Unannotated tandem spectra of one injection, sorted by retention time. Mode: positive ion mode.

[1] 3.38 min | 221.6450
Product m/z	rel. int.
107.053	1.000
108.056	0.065
134.064	0.060
144.048	0.082
162.059	0.463
163.061	0.043
206.121	0.207

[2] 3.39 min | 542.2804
Product m/z	rel. int.
187.147	0.483
200.095	0.387
218.105	0.465
236.116	0.296
251.143	0.264
265.158	1.000
269.153	0.285
279.138	0.351
279.173	0.740
293.152	0.386
295.168	0.836
313.178	0.702
331.189	0.353
458.231	0.557

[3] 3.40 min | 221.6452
Product m/z	rel. int.
107.053	0.499
116.054	0.075
134.064	0.130
144.048	0.185
148.043	0.078
162.059	1.000
163.062	0.092
206.121	0.101

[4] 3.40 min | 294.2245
Product m/z	rel. int.
72.086	0.105
107.053	0.440
110.074	0.181
131.133	0.148
149.065	0.111
157.111	0.092
163.091	0.129
167.073	0.107
181.101	0.153
189.056	0.095
206.120	1.000
217.054	0.136
267.104	0.105
277.190	0.104

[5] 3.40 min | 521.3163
Product m/z	rel. int.
86.101	0.386
136.079	0.343
143.122	0.355
147.047	0.443
157.137	0.306
159.095	0.654
204.105	1.000
206.120	0.583
274.194	0.352
277.192	0.292
284.060	0.324
294.220	0.584
440.258	0.639
442.273	0.311

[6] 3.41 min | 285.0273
Product m/z	rel. int.
92.054	0.643
108.048	0.972
109.052	0.061
110.065	0.060
120.059	0.064
130.021	0.103
156.015	1.000
157.019	0.046
167.073	0.047

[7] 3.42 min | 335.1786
Product m/z	rel. int.
70.071	0.757
86.101	0.470
91.058	0.139
110.076	0.159
112.091	0.760
119.053	0.308
120.084	0.361
147.049	0.433
162.059	0.267
166.091	0.176
167.074	0.160
175.042	0.867
207.067	1.000
223.111	0.159

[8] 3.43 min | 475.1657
Product m/z	rel. int.
137.063	0.221
205.137	0.166
206.121	0.989
207.124	0.181
235.147	0.206
236.131	1.000
237.134	0.198
277.194	0.185
294.220	0.157
306.221	0.155
307.205	0.193
455.256	0.190
472.281	0.763
473.286	0.428

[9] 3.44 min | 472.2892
Product m/z	rel. int.
137.063	0.229
205.137	0.158
206.121	0.960
207.124	0.145
235.147	0.187
236.131	1.000
237.134	0.159
276.210	0.139
277.194	0.182
294.220	0.141
306.220	0.153
307.205	0.173
455.256	0.193
472.282	0.779

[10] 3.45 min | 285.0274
Product m/z	rel. int.
92.054	0.602
93.057	0.046
108.048	1.000
109.052	0.048
110.065	0.089
120.059	0.049
130.020	0.102
156.015	0.922
157.019	0.049

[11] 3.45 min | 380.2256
Product m/z	rel. int.
86.101	0.179
101.075	0.084
120.086	0.073
142.126	0.180
143.122	0.075
187.147	1.000
188.150	0.114

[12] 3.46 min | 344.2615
Product m/z	rel. int.
70.071	0.326
72.087	0.183
86.101	0.750
110.076	0.109
120.086	0.357
167.074	0.137
183.153	0.176
185.168	0.344
229.158	1.000
230.159	0.125
266.047	0.345
283.050	0.122
284.054	0.126
298.074	0.845

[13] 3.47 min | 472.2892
Product m/z	rel. int.
137.063	0.244
205.137	0.169
206.121	1.000
207.124	0.152
235.147	0.180
236.131	0.991
237.134	0.168
276.210	0.126
277.194	0.170
294.220	0.123
306.220	0.142
307.205	0.163
455.256	0.160
472.283	0.623

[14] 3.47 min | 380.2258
Product m/z	rel. int.
86.101	0.253
101.075	0.092
120.085	0.082
142.127	0.210
143.123	0.068
166.091	0.052
187.148	1.000
188.150	0.097

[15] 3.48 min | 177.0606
Product m/z	rel. int.
63.030	0.128
78.050	0.261
89.043	1.000
91.060	0.122
104.054	0.488
105.039	0.252
106.045	0.228
117.037	0.897
134.040	0.735
135.046	0.099
145.033	0.459
149.063	0.566
160.043	0.392
177.057	0.166

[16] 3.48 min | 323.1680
Product m/z	rel. int.
120.086	0.047
124.080	0.302
136.079	0.372
164.074	1.000
165.079	0.071
177.058	0.044
182.085	0.193

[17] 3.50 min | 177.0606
Product m/z	rel. int.
78.051	0.120
89.043	1.000
90.047	0.064
91.056	0.050
104.053	0.202
105.040	0.111
106.045	0.180
117.037	0.562
134.040	0.467
135.043	0.049
145.032	0.315
149.063	0.293
160.043	0.107
177.059	0.145

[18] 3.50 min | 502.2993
Product m/z	rel. int.
72.086	0.043
137.064	0.175
235.147	0.171
236.131	1.000
237.134	0.157
250.147	0.072
253.158	0.068
306.220	0.183
307.205	0.192
308.208	0.047
324.230	0.156
485.266	0.111
502.293	0.549

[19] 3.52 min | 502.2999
Product m/z	rel. int.
72.086	0.044
137.063	0.194
235.147	0.165
236.131	1.000
237.134	0.161
250.147	0.073
253.157	0.055
306.220	0.153
307.204	0.168
324.231	0.125
485.267	0.090
502.293	0.421

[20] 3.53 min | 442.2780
Product m/z	rel. int.
147.048	0.961
148.051	0.098
203.121	0.092
204.105	0.405
205.136	0.104
206.120	1.000
207.124	0.141
220.135	0.086
276.210	0.090
277.194	0.333
294.220	0.368
425.244	0.103
440.257	0.184
442.272	0.224

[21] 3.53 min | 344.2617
Product m/z	rel. int.
72.086	0.224
85.033	0.164
86.101	1.000
95.089	0.159
120.086	0.077
132.106	0.091
137.100	0.137
147.085	0.119
165.095	0.098
183.152	0.086
185.168	0.479
213.163	0.078
239.129	0.159
245.190	0.260

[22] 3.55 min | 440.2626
Product m/z	rel. int.
72.086	0.080
107.053	0.084
119.053	0.081
147.048	1.000
148.051	0.114
201.057	0.078
203.121	0.125
204.105	0.416
206.120	0.787
207.124	0.092
274.193	0.083
277.194	0.265
294.220	0.305
323.094	0.159

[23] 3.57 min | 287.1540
Product m/z	rel. int.
92.055	0.153
107.053	0.242
108.051	0.251
110.074	0.072
119.091	0.073
120.083	0.059
147.121	0.060
156.015	0.205
159.089	0.064
206.120	0.079
214.101	0.133
215.128	1.000
216.130	0.090
285.162	0.063

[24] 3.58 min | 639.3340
Product m/z	rel. int.
116.074	0.317
120.085	0.240
218.105	0.248
263.141	1.000
265.157	0.344
279.137	0.322
293.152	0.313
295.167	0.632
313.178	0.625
323.163	0.480
331.188	0.487
341.173	0.334
440.220	0.239
470.230	0.267

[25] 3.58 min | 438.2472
Product m/z	rel. int.
119.053	0.083
147.048	1.000
148.051	0.117
201.058	0.115
204.105	0.679
205.108	0.092
206.120	0.109
221.131	0.077
275.177	0.187
292.204	0.425
293.206	0.084
323.094	0.227
422.161	0.063
438.241	0.098

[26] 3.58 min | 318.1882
Product m/z	rel. int.
130.068	0.166
132.084	0.362
142.068	0.093
144.084	0.309
159.095	1.000
160.098	0.102
170.063	0.160
301.155	0.051

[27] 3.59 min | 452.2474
Product m/z	rel. int.
86.100	0.115
100.080	0.345
120.085	0.046
146.085	1.000
147.089	0.052
156.070	0.114
213.164	0.051
239.179	0.060
241.156	0.045
259.168	0.189

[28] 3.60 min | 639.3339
Product m/z	rel. int.
116.074	0.349
218.105	0.264
236.115	0.239
263.141	1.000
265.157	0.410
279.136	0.332
293.152	0.357
295.167	0.688
313.178	0.640
323.162	0.514
331.188	0.467
341.173	0.343
440.219	0.246
470.230	0.276

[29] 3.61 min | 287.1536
Product m/z	rel. int.
215.128	1.000
216.133	0.092

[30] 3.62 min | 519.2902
Product m/z	rel. int.
86.101	0.138
116.074	0.544
120.085	0.516
173.132	0.109
183.151	0.096
201.126	0.064
206.122	0.140
211.147	1.000
212.150	0.117
229.157	0.338
239.142	0.357
257.152	0.192
263.142	0.548
264.143	0.095

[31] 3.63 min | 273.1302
Product m/z	rel. int.
84.085	0.211
134.065	0.051
162.058	1.000
163.060	0.080

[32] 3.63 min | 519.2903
Product m/z	rel. int.
86.101	0.162
116.074	0.553
120.084	0.592
173.131	0.070
183.151	0.093
211.146	1.000
212.150	0.138
229.158	0.352
239.141	0.488
240.144	0.086
257.153	0.199
263.142	0.603
264.147	0.111
386.205	0.075

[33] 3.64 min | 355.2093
Product m/z	rel. int.
86.100	0.085
103.058	0.128
105.075	0.138
110.074	0.087
120.085	0.349
130.069	0.067
131.053	0.106
131.074	0.082
137.063	0.070
146.063	1.000
166.089	0.097
192.068	0.153
222.130	0.083
268.137	0.090

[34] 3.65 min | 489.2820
Product m/z	rel. int.
86.101	0.165
98.100	0.164
116.075	0.233
120.085	0.431
145.065	0.340
171.153	0.145
199.147	1.000
200.149	0.126
227.143	0.290
228.143	0.082
231.136	0.072
233.167	0.103
263.140	0.206
264.145	0.063

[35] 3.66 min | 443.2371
Product m/z	rel. int.
86.100	0.321
107.053	0.341
114.106	0.825
131.132	0.397
147.048	0.402
187.147	0.390
206.121	0.965
215.141	0.349
225.094	1.000
229.158	0.513
267.104	0.454
277.193	0.233
285.117	0.508
384.182	0.228

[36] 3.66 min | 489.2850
Product m/z	rel. int.
84.085	0.083
86.101	0.232
98.100	0.154
116.075	0.360
120.084	0.445
132.088	0.104
145.064	0.373
171.152	0.190
199.147	1.000
200.149	0.082
227.141	0.306
233.165	0.083
263.143	0.268
327.133	0.096

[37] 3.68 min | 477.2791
Product m/z	rel. int.
86.101	0.056
116.074	0.309
120.084	0.406
121.088	0.041
142.126	0.046
187.147	1.000
188.150	0.119
215.142	0.282
263.141	0.308
264.144	0.055

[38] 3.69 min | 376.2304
Product m/z	rel. int.
70.070	0.259
86.101	0.125
120.084	0.261
166.087	0.046
183.152	0.107
217.137	0.070
229.158	0.118
263.141	1.000
264.145	0.121
303.142	0.175

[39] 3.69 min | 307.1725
Product m/z	rel. int.
124.079	0.096
126.095	0.053
136.079	0.720
137.081	0.078
138.095	0.583
139.099	0.051
152.073	0.111
164.074	1.000
165.077	0.095
228.051	0.117
229.055	0.045

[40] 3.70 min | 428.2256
Product m/z	rel. int.
84.086	0.077
86.100	0.131
120.084	0.137
123.121	0.109
130.090	0.088
136.079	0.101
159.069	0.186
159.096	0.125
216.126	0.530
255.115	0.243
273.125	1.000
274.128	0.263
298.219	0.097
426.245	0.081

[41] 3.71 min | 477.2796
Product m/z	rel. int.
86.101	0.061
101.075	0.040
116.075	0.317
120.085	0.426
142.126	0.042
187.147	1.000
188.151	0.123
215.142	0.270
263.142	0.287
264.145	0.056

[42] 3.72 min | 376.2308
Product m/z	rel. int.
70.070	0.264
86.101	0.217
110.075	0.155
120.085	0.642
172.119	0.085
183.152	0.081
185.166	0.083
217.140	0.102
219.151	0.080
229.157	0.088
263.142	1.000
264.144	0.084
286.073	0.317
314.069	0.262

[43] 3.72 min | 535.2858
Product m/z	rel. int.
86.101	0.138
116.075	0.413
120.084	0.374
130.090	0.114
132.069	0.573
225.163	0.264
243.172	0.095
245.152	1.000
246.156	0.127
253.157	0.152
263.142	0.638
264.145	0.109
273.147	0.351
274.151	0.062

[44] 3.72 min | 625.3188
Product m/z	rel. int.
116.075	0.122
120.084	0.109
222.100	0.340
251.141	0.154
263.142	0.419
279.137	0.111
281.153	0.215
299.163	0.239
309.147	0.137
317.173	0.185
335.184	0.148
363.177	0.123
622.029	1.000
623.032	0.251

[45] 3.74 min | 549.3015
Product m/z	rel. int.
100.080	0.153
116.075	0.333
120.085	0.280
144.106	0.070
146.085	1.000
147.088	0.068
239.179	0.397
259.169	0.685
260.172	0.095
263.142	0.479
264.145	0.083
267.173	0.171
287.163	0.342
288.166	0.070

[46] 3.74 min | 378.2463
Product m/z	rel. int.
70.070	0.161
72.086	0.347
86.101	0.633
110.075	0.131
120.084	1.000
121.104	0.097
166.090	0.228
180.106	0.131
185.168	0.863
187.148	0.105
213.166	0.112
229.158	0.272
263.141	0.352
279.172	0.205

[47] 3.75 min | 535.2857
Product m/z	rel. int.
86.101	0.127
112.079	0.071
116.075	0.448
120.085	0.408
130.091	0.100
132.069	0.587
225.162	0.314
243.173	0.103
245.153	1.000
246.157	0.148
253.158	0.185
263.142	0.637
264.146	0.103
273.148	0.415

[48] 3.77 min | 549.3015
Product m/z	rel. int.
100.080	0.133
116.075	0.328
120.085	0.215
146.085	1.000
147.088	0.099
239.178	0.247
259.168	0.792
260.171	0.123
263.141	0.476
264.144	0.084
267.173	0.117
287.162	0.360
288.166	0.064
434.230	0.057

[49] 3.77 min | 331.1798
Product m/z	rel. int.
259.154	1.000
259.209	0.042
260.159	0.091
269.192	0.099
287.203	0.068
331.175	0.890

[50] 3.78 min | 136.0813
Product m/z	rel. int.
65.042	0.056
91.059	1.000
92.061	0.066
94.070	0.045
117.061	0.438
118.069	0.528

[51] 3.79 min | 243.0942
Product m/z	rel. int.
103.058	0.058
118.069	0.043
130.069	0.126
145.080	0.200
157.068	0.063
170.075	0.274
172.090	1.000
173.094	0.085
190.101	0.054
198.069	0.682
199.073	0.083
200.085	0.111
216.079	0.653
217.083	0.057

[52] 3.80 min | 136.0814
Product m/z	rel. int.
91.058	1.000
92.062	0.064
94.069	0.051
105.047	0.042
117.061	0.520
118.069	0.400
119.072	0.073

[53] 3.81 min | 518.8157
Product m/z	rel. int.
86.101	0.428
120.085	1.000
130.089	0.341
136.079	0.207
140.074	0.388
147.116	0.482
177.059	0.203
185.097	0.211
211.147	0.322
221.131	0.208
233.167	0.224
239.141	0.223
260.199	0.288
270.151	0.248

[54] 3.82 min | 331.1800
Product m/z	rel. int.
86.100	0.100
110.076	0.103
119.089	0.079
121.068	0.076
137.063	0.082
137.101	0.072
145.104	0.070
211.151	0.069
241.197	0.071
251.183	0.135
259.155	1.000
260.158	0.131
269.193	0.180
273.171	0.078

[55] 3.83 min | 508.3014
Product m/z	rel. int.
86.101	0.243
120.085	0.544
143.085	0.272
188.039	0.309
215.130	0.318
229.157	0.213
238.079	0.727
249.125	0.229
260.060	0.374
273.169	0.418
331.212	0.440
357.225	1.000
376.139	0.302
434.184	0.273

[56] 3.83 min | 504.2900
Product m/z	rel. int.
120.085	0.314
148.008	1.000
159.095	0.189
173.133	0.271
180.036	0.259
229.158	0.188
238.077	0.990
244.170	0.170
319.154	0.202
342.138	0.177
416.271	0.298
444.168	0.434
462.273	0.235
504.283	0.724

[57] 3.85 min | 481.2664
Product m/z	rel. int.
85.033	0.380
120.085	0.130
126.026	0.512
144.104	0.119
149.135	0.175
167.147	0.150
173.132	0.113
231.162	0.303
269.178	0.167
302.144	0.149
355.261	0.144
356.245	1.000
357.247	0.248
481.259	0.977

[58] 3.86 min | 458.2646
Product m/z	rel. int.
86.101	0.316
120.085	0.192
127.087	0.200
130.068	0.198
137.065	0.212
159.095	1.000
170.061	0.268
177.055	0.219
187.112	0.613
229.156	0.296
250.147	0.349
267.172	0.418
272.178	0.259
402.249	0.305

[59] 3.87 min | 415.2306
Product m/z	rel. int.
72.086	0.097
107.053	0.281
137.063	0.708
138.067	0.052
149.063	0.107
179.074	0.119
220.136	1.000
221.140	0.160
237.163	0.587
238.166	0.089
250.146	0.831
251.149	0.141
267.172	0.538
268.176	0.094

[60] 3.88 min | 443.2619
Product m/z	rel. int.
107.054	0.145
130.126	0.271
206.120	1.000
207.123	0.136
277.193	0.095
278.178	0.221
279.180	0.046
295.204	0.434
296.208	0.057
443.259	0.061

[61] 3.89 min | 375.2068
Product m/z	rel. int.
303.180	1.000
304.184	0.125

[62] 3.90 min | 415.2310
Product m/z	rel. int.
72.086	0.115
107.053	0.333
137.063	0.798
138.066	0.076
149.063	0.106
179.073	0.151
220.136	1.000
221.140	0.163
237.163	0.497
238.166	0.071
250.146	0.766
251.150	0.123
267.173	0.451
415.225	0.081

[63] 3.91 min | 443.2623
Product m/z	rel. int.
107.053	0.182
130.126	0.199
206.121	1.000
207.123	0.122
277.194	0.067
278.178	0.241
295.204	0.325
296.206	0.061
443.258	0.054

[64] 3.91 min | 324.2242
Product m/z	rel. int.
86.101	0.401
91.058	0.327
105.073	0.631
107.054	0.188
109.069	0.205
119.089	0.210
131.090	0.543
132.106	0.293
133.105	1.000
147.120	0.475
149.101	0.366
151.079	0.302
151.116	0.220
175.116	0.337

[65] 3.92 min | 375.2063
Product m/z	rel. int.
135.121	0.151
195.141	0.082
303.181	1.000
304.184	0.101
322.275	0.041
375.201	0.751

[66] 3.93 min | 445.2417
Product m/z	rel. int.
137.063	0.583
138.067	0.056
179.074	0.111
250.147	1.000
251.150	0.168
267.173	0.787
268.176	0.130
445.235	0.096

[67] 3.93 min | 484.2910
Product m/z	rel. int.
107.053	0.079
110.074	0.068
114.095	0.045
156.080	0.080
171.152	0.074
206.121	1.000
207.123	0.147
277.194	0.203
318.220	0.446
319.209	0.116
336.230	0.442
337.234	0.089
438.299	0.045
482.288	0.069

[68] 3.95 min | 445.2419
Product m/z	rel. int.
72.086	0.078
137.063	0.708
138.067	0.070
179.074	0.140
250.147	1.000
251.150	0.173
267.173	0.643
268.176	0.116

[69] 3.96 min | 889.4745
Product m/z	rel. int.
250.147	0.149
267.173	0.365
268.176	0.063
445.235	1.000
446.238	0.280
447.241	0.041

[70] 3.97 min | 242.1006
Product m/z	rel. int.
94.046	0.078
122.039	0.181
137.064	1.000
138.067	0.067
150.071	0.072
160.995	0.180
179.005	0.424
197.016	0.383
198.021	0.053
210.024	0.048
211.030	0.071
211.079	0.070
215.027	0.284
229.089	0.120

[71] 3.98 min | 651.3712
Product m/z	rel. int.
229.158	0.287
264.126	0.600
282.136	0.384
311.177	0.438
339.173	0.367
341.188	0.583
359.199	1.000
369.183	0.467
377.210	0.401
387.193	0.685
405.204	0.272
452.257	0.296
482.267	0.342
500.277	0.315

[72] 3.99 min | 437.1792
Product m/z	rel. int.
107.053	0.041
167.073	0.067
181.053	0.152
206.121	0.164
275.180	0.041
349.075	0.076
366.099	0.105
378.099	1.000
379.102	0.251
420.147	0.365
421.149	0.118

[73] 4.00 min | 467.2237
Product m/z	rel. int.
84.083	0.067
86.101	0.076
110.075	0.613
119.091	0.063
120.084	0.118
130.070	0.087
150.058	0.101
156.080	1.000
157.082	0.069
170.066	0.066
206.120	0.105
350.211	0.078
450.294	0.082
465.280	0.069

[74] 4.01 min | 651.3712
Product m/z	rel. int.
229.157	0.251
264.126	0.587
282.136	0.365
311.178	0.516
339.173	0.366
341.188	0.695
359.199	1.000
369.183	0.485
377.209	0.419
387.193	0.646
405.204	0.268
452.257	0.311
482.266	0.324
500.278	0.306

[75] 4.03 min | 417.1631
Product m/z	rel. int.
117.072	0.052
131.074	0.074
137.064	0.098
167.074	1.000
168.078	0.104
173.063	0.217
181.052	0.278
182.056	0.063
220.136	0.106
250.147	0.056
267.174	0.067
347.208	0.681
348.210	0.081
387.149	0.058

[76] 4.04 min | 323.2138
Product m/z	rel. int.
59.055	0.061
73.033	0.102
103.079	0.339
105.075	0.093
107.054	0.073
110.072	0.063
131.075	1.000
133.104	0.080
138.092	0.060
148.079	0.171
149.087	0.133
166.091	0.065
167.087	0.062
196.088	0.082

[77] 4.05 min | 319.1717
Product m/z	rel. int.
106.069	0.054
124.080	0.047
132.084	0.043
134.064	0.211
135.071	0.081
136.079	0.047
148.079	1.000
149.084	0.119
166.090	0.625
167.094	0.050
176.074	0.164
194.084	0.694
195.087	0.053
259.147	0.061

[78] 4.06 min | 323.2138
Product m/z	rel. int.
59.056	0.087
73.034	0.055
85.071	0.051
103.079	0.347
105.074	0.064
107.089	0.045
131.074	1.000
132.078	0.066
133.105	0.080
148.080	0.083
149.082	0.122
166.092	0.070
167.092	0.045
196.090	0.059

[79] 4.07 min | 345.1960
Product m/z	rel. int.
273.170	1.000
274.173	0.103

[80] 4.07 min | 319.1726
Product m/z	rel. int.
106.069	0.090
124.079	0.052
131.073	0.041
132.085	0.052
134.063	0.199
135.071	0.089
148.079	1.000
149.084	0.124
166.090	0.555
167.094	0.050
176.073	0.156
194.084	0.679
195.088	0.062
259.147	0.061

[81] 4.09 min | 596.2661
Product m/z	rel. int.
126.026	0.134
199.151	0.046
208.067	0.119
209.135	0.051
213.167	0.053
227.146	0.118
227.182	0.045
319.245	0.145
337.255	0.449
338.258	0.118
462.268	1.000
463.272	0.304
464.269	0.076
480.279	0.075

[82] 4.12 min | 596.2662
Product m/z	rel. int.
126.026	0.172
199.151	0.058
208.067	0.139
209.135	0.065
213.167	0.061
227.146	0.131
227.182	0.052
319.244	0.152
337.255	0.478
338.258	0.137
462.269	1.000
463.272	0.318
464.270	0.083
480.279	0.076

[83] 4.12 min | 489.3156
Product m/z	rel. int.
86.101	0.274
116.074	0.271
120.084	0.423
121.087	0.041
168.068	0.041
229.158	0.162
233.168	1.000
234.171	0.177
261.163	0.459
262.166	0.096
345.145	0.056
349.143	0.050

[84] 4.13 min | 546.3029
Product m/z	rel. int.
108.015	0.134
116.075	0.081
120.086	0.058
126.026	0.091
152.042	0.158
166.057	0.152
178.089	0.705
180.036	0.225
229.157	0.102
238.077	1.000
239.080	0.134
240.075	0.056
291.172	0.433
319.168	0.192

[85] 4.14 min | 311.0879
Product m/z	rel. int.
92.054	0.230
108.048	0.369
154.064	0.098
155.072	0.092
156.015	0.417
156.080	1.000
157.083	0.062
173.061	0.081
218.026	0.078
230.083	0.046
245.106	0.112

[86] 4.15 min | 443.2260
Product m/z	rel. int.
117.037	0.043
137.063	0.055
145.032	0.366
146.035	0.043
149.063	0.040
177.058	1.000
178.061	0.121
250.147	0.143
267.173	0.193

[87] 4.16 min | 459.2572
Product m/z	rel. int.
86.101	0.300
103.128	0.055
126.027	0.044
137.064	0.692
138.066	0.063
179.073	0.080
264.162	0.342
265.167	0.046
281.188	1.000
282.192	0.165
459.254	0.102

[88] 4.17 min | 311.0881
Product m/z	rel. int.
92.054	0.213
108.048	0.372
127.054	0.050
141.057	0.041
154.065	0.118
155.072	0.100
156.015	0.417
156.080	1.000
157.082	0.065
173.062	0.079
218.026	0.072
230.083	0.046
245.106	0.109

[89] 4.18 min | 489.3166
Product m/z	rel. int.
70.071	0.147
86.101	0.298
116.075	0.158
120.085	0.301
159.095	0.047
199.184	0.120
229.156	0.064
233.167	0.392
234.171	0.085
261.162	0.204
263.141	1.000
264.145	0.201
302.153	0.049
345.147	0.073

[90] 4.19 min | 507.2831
Product m/z	rel. int.
85.033	0.089
119.089	0.089
120.084	0.230
126.025	0.431
137.100	0.128
144.105	0.160
175.152	0.160
185.136	0.151
203.146	0.240
221.156	0.472
381.277	0.201
382.261	1.000
383.265	0.285
435.255	0.129

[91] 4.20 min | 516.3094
Product m/z	rel. int.
126.026	1.000
147.120	0.131
159.121	0.260
161.136	0.224
199.151	0.133
208.067	0.233
213.168	0.137
319.245	0.231
337.255	0.692
338.258	0.178
355.265	0.274
462.268	0.769
463.272	0.233
480.279	0.279

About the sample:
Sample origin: Mus musculus
Instrument: impact
Sample: latitude and longitude as deposited: 32.84 N, 117.26 W; method: LC-MS C18 positive ESI, maXis Impact; health: healthy; time: day 17 post-infection; infection phase: post; treatment: uninfected control; extract: 50% methanol; material: feces
